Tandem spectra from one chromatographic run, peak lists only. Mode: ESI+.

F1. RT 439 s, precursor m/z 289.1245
289.124 100
123.081 15
97.061 13
105.070 10
159.114 10
157.015 9
287.106 9
123.117 9
187.033 8
113.058 8
193.085 6
107.085 6
93.072 6
109.102 6
139.007 5
155.072 5
213.111 5
255.121 5
99.045 5
215.056 5

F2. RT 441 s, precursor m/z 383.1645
123.041 100
137.057 94
179.068 89
179.105 86
113.059 85
123.081 83
209.077 79
181.083 76
223.092 76
197.076 72
95.085 72
99.043 71
381.186 70
137.097 68
133.098 66
193.081 61
255.117 58
121.062 56
97.062 53
253.104 51
237.107 50
293.134 47

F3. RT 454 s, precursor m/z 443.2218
123.041 100
123.080 63
209.078 51
255.118 46
197.075 43
441.323 42
443.225 40
237.107 39
177.089 35
223.093 33
139.075 30
97.063 29
283.116 28
181.082 26
267.118 25
153.050 24
109.101 23
153.090 23
195.096 22
235.131 22
121.059 21
137.058 21

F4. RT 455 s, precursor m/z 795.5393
795.539 100
123.042 7
209.077 4
137.056 4
197.077 3
255.118 2
181.081 2
237.105 2
223.097 2
437.206 2
403.192 2
307.151 2
267.118 2
113.059 2
311.148 2
793.394 2
251.125 2
139.008 2
341.154 2
193.082 2
97.064 2
253.142 2

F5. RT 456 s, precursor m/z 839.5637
839.565 100
197.078 3
255.121 3
267.118 2
403.197 2
181.084 2
341.159 2
137.058 2
195.099 2
837.431 2
409.216 2
123.041 2
311.144 2
329.152 2
281.094 2
239.086 2
211.090 2
237.111 1
253.103 1
397.183 1
251.124 1
177.086 1

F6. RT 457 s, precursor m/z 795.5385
795.539 100
123.042 3
181.083 2
197.077 2
209.079 2
123.082 2
223.093 2
137.057 2
323.147 1
97.065 1
409.218 1
441.207 1
253.105 1
443.220 1
403.187 1
415.192 1
311.149 1
329.153 1
193.080 1
251.125 1
793.389 1
437.211 1

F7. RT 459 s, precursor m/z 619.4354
619.436 100
540.004 15
477.986 6
558.013 5
475.991 4
393.968 3
455.986 3
413.979 2
415.967 2
331.950 1
123.041 1
395.966 1
289.942 1
541.008 1
97.065 1
193.082 1
329.159 1
617.421 1
223.095 1
197.079 1
457.985 1
209.079 1

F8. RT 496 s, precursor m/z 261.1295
261.131 100
259.114 13
123.081 11
97.065 10
101.059 10
121.102 6
139.007 6
147.079 6
139.110 6
137.096 5
125.062 5
127.072 5
109.100 5

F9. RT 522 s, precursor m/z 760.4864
760.486 100
123.041 12
197.077 10
209.079 9
137.058 9
329.156 8
237.109 8
255.119 8
195.099 6
415.194 6
181.085 6
387.197 6
123.080 5
341.158 5
267.120 5
211.095 5
323.146 5
193.087 5
179.069 5
385.185 5
313.162 5
223.093 5

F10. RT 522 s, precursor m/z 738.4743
738.473 100
123.042 10
209.080 9
197.077 7
137.058 6
181.083 6
381.186 6
237.111 6
195.100 6
267.123 5
123.081 5
251.126 4
323.147 4
295.150 4
341.157 4
255.122 4
735.497 4
311.146 4
397.180 3
425.214 3
211.095 3
353.153 3

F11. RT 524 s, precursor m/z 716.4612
716.460 100
123.042 9
137.058 7
181.083 6
209.078 5
329.157 5
197.076 5
211.095 4
267.119 4
255.121 4
341.156 4
367.175 4
251.125 3
195.099 3
311.144 3
271.114 3
385.186 3
237.108 3
223.095 3
253.107 3
193.085 3
383.174 3

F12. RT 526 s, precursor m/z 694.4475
694.446 100
255.120 7
197.078 5
123.081 5
123.043 5
329.155 4
209.078 4
237.110 4
195.100 4
295.152 3
341.154 3
223.093 3
235.130 3
323.149 3
351.175 3
251.129 3
181.082 3
691.505 3
311.145 3
177.091 3
163.074 2
121.064 2

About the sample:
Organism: Homo sapiens
Acquired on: maXis
Study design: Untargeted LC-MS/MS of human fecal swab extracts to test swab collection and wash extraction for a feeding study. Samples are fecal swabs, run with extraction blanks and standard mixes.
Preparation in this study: Dry fecal swabs extracted with 90% ethanol, resuspended in 50% methanol; internal standards sulfonamides; C18 reverse-phase UHPLC, Bruker maXis Impact HD, positive ESI.
Extract: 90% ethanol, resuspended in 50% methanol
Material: feces (swab extract)
Method: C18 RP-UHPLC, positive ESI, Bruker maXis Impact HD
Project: feeding study
